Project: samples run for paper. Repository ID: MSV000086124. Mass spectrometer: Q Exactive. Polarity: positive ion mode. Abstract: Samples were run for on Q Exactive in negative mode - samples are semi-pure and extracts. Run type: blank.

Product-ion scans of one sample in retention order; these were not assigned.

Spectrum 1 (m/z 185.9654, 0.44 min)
intense | 113.964; 141.959; 162.950; 159.969; 152.965; 134.955
moderate | 180.960; 131.975; 72.938; 163.940

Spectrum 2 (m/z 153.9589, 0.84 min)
intense | 68.943; 149.962; 51.941; 130.963; 148.974
moderate | 131.951; 118.943; 103.956; 85.946; 131.975

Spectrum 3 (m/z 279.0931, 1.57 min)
intense | 279.094
moderate | 149.023; 219.057
faint | 220.060; 201.045; 274.300; 121.146

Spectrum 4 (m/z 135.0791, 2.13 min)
intense | 135.079; 93.045; 72.081; 94.053
moderate | 79.055; 126.956; 91.055
faint | 107.086; 73.085

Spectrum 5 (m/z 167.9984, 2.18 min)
intense | 125.108; 117.960
moderate | 139.123; 118.968; 124.112; 144.965; 111.092; 135.970; 149.023; 70.066

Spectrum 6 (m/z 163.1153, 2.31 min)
intense | 113.964
moderate | 72.938; 131.974
faint | 90.948

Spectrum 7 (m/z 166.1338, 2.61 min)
intense | 125.082; 117.960
moderate | 125.107; 118.968; 135.970
faint | 149.023; 115.964; 139.123; 95.050; 116.962

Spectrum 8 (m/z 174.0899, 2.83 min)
intense | 174.090
moderate | 92.037; 133.064
faint | 147.079; 111.056; 106.053; 65.027; 93.045; 134.071; 83.061

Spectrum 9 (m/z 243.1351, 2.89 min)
intense | 202.109; 161.082; 220.119
moderate | 179.093
faint | 243.136; 120.056; 92.008; 57.071; 66.089

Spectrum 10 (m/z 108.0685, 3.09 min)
intense | 108.069
moderate | 67.030; 67.042
faint | 81.058; 66.035; 93.045; 68.050; 80.050

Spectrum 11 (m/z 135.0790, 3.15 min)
intense | 93.045; 135.079; 94.053
moderate | 84.032
faint | 95.061

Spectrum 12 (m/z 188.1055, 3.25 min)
intense | 188.106; 147.079; 65.027
moderate | 106.053; 147.067; 148.087
faint | 164.992; 107.061; 139.051; 146.072

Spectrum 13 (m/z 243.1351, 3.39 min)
intense | 202.109; 161.082; 220.120
moderate | 179.093; 243.137
faint | 162.086; 121.835; 114.063; 98.907

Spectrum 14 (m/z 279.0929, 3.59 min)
intense | 279.094
moderate | 149.024; 219.057
faint | 168.876; 55.930

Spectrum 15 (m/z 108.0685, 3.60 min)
intense | 108.069
moderate | 67.030; 67.042; 81.058
faint | 68.050; 93.045; 66.035; 80.050

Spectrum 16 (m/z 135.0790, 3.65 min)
intense | 93.045; 135.079; 94.053
moderate | 84.032

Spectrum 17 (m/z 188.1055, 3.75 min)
intense | 188.106; 147.079; 65.027
moderate | 106.053; 148.087; 147.067
faint | 146.072; 107.061; 149.095; 161.083

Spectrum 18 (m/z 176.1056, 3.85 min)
intense | 135.079; 176.106; 82.053; 134.071
moderate | 95.061; 161.082; 94.053; 108.069
faint | 120.056; 153.090

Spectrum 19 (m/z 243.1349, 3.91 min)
intense | 202.109; 161.082; 220.119; 243.137
moderate | 179.093; 201.115
faint | 110.072; 175.099; 111.092; 109.076

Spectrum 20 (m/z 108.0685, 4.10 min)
intense | 108.069
moderate | 67.030; 67.042; 81.058
faint | 68.050; 93.045; 66.035; 80.050

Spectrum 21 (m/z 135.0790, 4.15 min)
intense | 93.045; 135.079; 94.053
moderate | 84.032

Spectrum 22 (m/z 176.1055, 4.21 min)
intense | 135.079; 176.106; 82.053; 134.071
moderate | 95.061; 136.082; 161.082; 94.053; 108.069
faint | 120.056

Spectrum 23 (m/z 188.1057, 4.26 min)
intense | 188.106; 147.080; 65.027
moderate | 106.053; 148.087; 147.067; 107.061
faint | 173.083; 146.072; 165.090

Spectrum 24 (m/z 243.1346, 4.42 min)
intense | 202.109; 161.082; 220.119
moderate | 179.093; 243.137
faint | 162.086; 220.139; 203.112; 136.088; 97.077

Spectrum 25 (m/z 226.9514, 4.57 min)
intense | 90.977; 173.994
moderate | 183.031; 175.989; 157.006; 159.022; 160.014
faint | 200.049; 113.964; 161.002

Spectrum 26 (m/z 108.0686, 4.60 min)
intense | 108.069
moderate | 67.030; 67.042
faint | 81.058; 68.050; 66.035; 93.045; 80.050

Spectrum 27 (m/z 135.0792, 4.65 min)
intense | 93.045; 135.079; 94.053
moderate | 84.032
faint | 95.061

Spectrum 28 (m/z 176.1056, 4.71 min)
intense | 176.106; 135.079; 82.053; 134.071
moderate | 95.061; 94.053; 108.069; 161.082
faint | 120.056; 153.090

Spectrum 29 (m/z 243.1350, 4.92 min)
intense | 202.109; 161.082; 220.120; 243.137
moderate | 179.092; 158.072; 85.052
faint | 109.076; 201.114; 134.072

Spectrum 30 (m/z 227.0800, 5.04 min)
intense | 90.977
moderate | 173.994; 183.031; 200.048; 159.022
faint | 111.092; 113.964; 158.965; 187.017; 175.990
